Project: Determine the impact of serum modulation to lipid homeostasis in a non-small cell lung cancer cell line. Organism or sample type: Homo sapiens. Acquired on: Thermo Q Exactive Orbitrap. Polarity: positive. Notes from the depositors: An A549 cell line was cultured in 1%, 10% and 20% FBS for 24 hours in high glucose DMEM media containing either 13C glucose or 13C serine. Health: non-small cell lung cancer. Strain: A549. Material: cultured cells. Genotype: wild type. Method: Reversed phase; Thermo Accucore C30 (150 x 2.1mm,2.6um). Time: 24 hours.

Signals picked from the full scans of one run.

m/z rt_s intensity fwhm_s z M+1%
481.443 1818 5.4e5 617 - -
271.205 1818 1.7e5 506 - -
269.153 1818 1.5e5 644 - -
524.270 1819 8.4e5 981 - -
440.321 1819 2.8e5 1036 - -
287.079 1819 2.0e5 675 - -
481.156 1819 1.4e5 84 - -
285.100 1820 2.4e5 765 - -
630.331 1820 1.7e5 140 - -
495.459 1820 1.5e5 529 - -
443.340 1820 1.1e5 577 - -
586.307 1822 3.1e5 987 - -
555.176 1828 3.1e5 904 - -
338.144 1829 1.7e5 557 - -
344.225 1842 1.4e5 383 - -
622.306 1843 6.9e5 983 - -
283.121 1843 2.2e5 691 - -
225.043 1844 6.0e5 853 - -
566.541 1844 1.5e5 438 - -
281.051 1845 2.3e5 713 - -
371.326 1845 1.6e5 587 - -
496.275 1845 1.1e5 584 - -
463.130 1848 3.0e5 893 - -
574.558 1848 2.3e5 447 - -
908.235 1850 1.5e5 125 - -
465.216 1850 1.2e5 594 - -
1378.325 1855 1.1e5 120 - -
780.759 1856 1.6e5 8 1 54
369.351 1857 1.1e5 12 - -
380.241 1858 1.9e5 766 - -
236.113 1861 6.9e5 924 - -
511.490 1864 3.0e5 382 - -
372.100 1864 2.3e5 862 - -
464.212 1872 5.0e5 969 - -
289.058 1880 1.2e5 445 - -
527.504 1880 1.2e5 511 - -
493.480 1886 1.2e5 290 - -
389.111 1889 3.9e5 910 - -
343.105 1891 1.4e5 499 - -
483.459 1892 2.6e5 332 1 31
285.184 1900 2.5e5 574 - -
588.316 1900 1.2e5 160 - -
454.337 1904 1.7e5 844 - -
525.470 1908 1.1e5 274 - -
415.127 1909 2.6e5 912 - -
468.389 1914 1.3e5 634 - -
712.338 1915 1.4e5 591 - -
406.138 1923 2.0e5 859 - -
539.522 1930 2.2e5 347 - -
588.353 1932 1.1e5 476 - -
338.180 1934 2.2e5 790 - -
299.164 1936 1.1e5 100 - -
311.164 1939 1.1e5 515 - -
209.081 1940 1.7e5 823 - -
367.268 1941 1.3e5 748 - -
523.452 1952 1.8e5 197 - -
279.159 1952 3.2e5 606 - -
399.250 1952 1.4e5 780 - -
313.179 1952 1.2e5 556 - -
465.448 1952 1.1e5 336 - -
630.331 1955 1.6e5 34 - -
322.174 1955 1.4e5 157 - -
555.536 1964 1.3e5 48 - -
1250.301 1965 1.3e5 47 - -
342.107 1968 1.9e5 708 - -
579.514 1976 1.6e5 440 - -
500.379 1977 6.7e5 1015 - -
303.143 1978 3.1e5 923 - -
571.303 1979 5.9e5 981 - -
497.259 1979 1.1e5 123 - -
512.494 1979 1.1e5 296 - -
297.082 1982 6.5e5 911 - -
227.022 1982 1.8e5 643 - -
373.098 1982 1.7e5 830 - -
357.066 1982 1.1e5 553 - -
249.133 1988 1.7e5 612 - -
607.546 1994 1.1e5 235 - -
371.162 1996 1.6e5 531 - -
381.297 1998 1.1e5 475 - -
630.331 2003 1.6e5 82 - -
477.464 2007 1.2e5 215 - -
551.483 2009 2.4e5 437 - -
235.119 2018 1.8e5 612 - -
360.323 2019 3.8e5 228 - -
587.273 2020 2.0e5 902 - -
388.393 2020 1.5e5 803 - -
586.270 2022 7.7e5 968 - -
1339.662 2022 1.1e5 3 - -
1015.180 2030 1.1e5 86 - -
254.161 2033 2.9e5 210 - -
1079.193 2033 1.1e5 109 - -
1143.205 2034 1.2e5 95 - -
337.074 2037 2.3e5 126 1 23
203.052 2038 1.5e5 67 - -
685.435 2053 1.2e5 91 - -
384.193 2057 1.6e5 96 - -
262.091 2061 1.9e5 61 - -
329.156 2061 1.1e5 79 - -
425.214 2063 1.1e5 78 - -
299.043 2070 2.5e5 62 - -
